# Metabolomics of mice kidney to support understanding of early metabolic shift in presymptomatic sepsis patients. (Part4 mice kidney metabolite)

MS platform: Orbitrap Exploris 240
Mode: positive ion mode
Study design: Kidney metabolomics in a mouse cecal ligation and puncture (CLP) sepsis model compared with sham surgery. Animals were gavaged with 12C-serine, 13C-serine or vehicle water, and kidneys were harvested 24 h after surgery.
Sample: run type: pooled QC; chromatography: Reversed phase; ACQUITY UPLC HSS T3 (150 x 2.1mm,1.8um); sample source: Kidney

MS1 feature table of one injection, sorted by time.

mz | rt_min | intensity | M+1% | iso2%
431.250 | 6.93 | 3.2e5 | - | -
469.244 | 6.93 | 3.0e5 | - | -
374.229 | 6.93 | 2.9e5 | - | -
896.478 | 6.93 | 2.5e5 | - | -
435.260 | 6.94 | 1.1e6 | 25 | -
276.181 | 6.94 | 1.1e6 | - | -
639.364 | 6.94 | 9.8e5 | - | -
702.586 | 6.94 | 6.7e5 | - | -
613.943 | 6.94 | 6.5e5 | - | -
877.981 | 6.94 | 6.2e5 | - | -
764.398 | 6.94 | 6.1e5 | 62 | -
766.926 | 6.94 | 5.9e5 | 80 | -
747.608 | 6.94 | 5.7e5 | - | -
740.413 | 6.94 | 5.7e5 | 98 | -
640.033 | 6.94 | 5.3e5 | - | -
702.389 | 6.94 | 5.1e5 | - | -
684.639 | 6.94 | 4.9e5 | 79 | -
877.730 | 6.94 | 4.6e5 | 95 | -
498.804 | 6.94 | 4.4e5 | 53 | -
702.187 | 6.94 | 3.9e5 | - | -
877.481 | 6.94 | 3.3e5 | 71 | -
109.101 | 6.94 | 3.3e5 | - | -
747.408 | 6.94 | 3.0e5 | - | -
751.397 | 6.94 | 3.0e5 | - | -
732.391 | 6.94 | 3.0e5 | - | -
934.759 | 6.94 | 2.7e5 | - | -
822.475 | 6.94 | 2.6e5 | - | -
829.896 | 6.95 | 6.7e5 | 96 | -
613.742 | 6.95 | 6.5e5 | - | -
673.849 | 6.95 | 6.4e5 | 80 | -
819.427 | 6.95 | 4.9e5 | - | -
379.249 | 6.95 | 4.7e5 | - | -
759.652 | 6.95 | 4.3e5 | - | -
294.179 | 6.95 | 4.1e5 | - | -
457.243 | 6.95 | 4.1e5 | - | -
741.411 | 6.95 | 3.9e5 | - | -
635.356 | 6.95 | 3.9e5 | - | -
227.175 | 6.95 | 3.8e5 | - | -
819.627 | 6.95 | 3.7e5 | - | -
759.402 | 6.95 | 3.5e5 | 137 | -
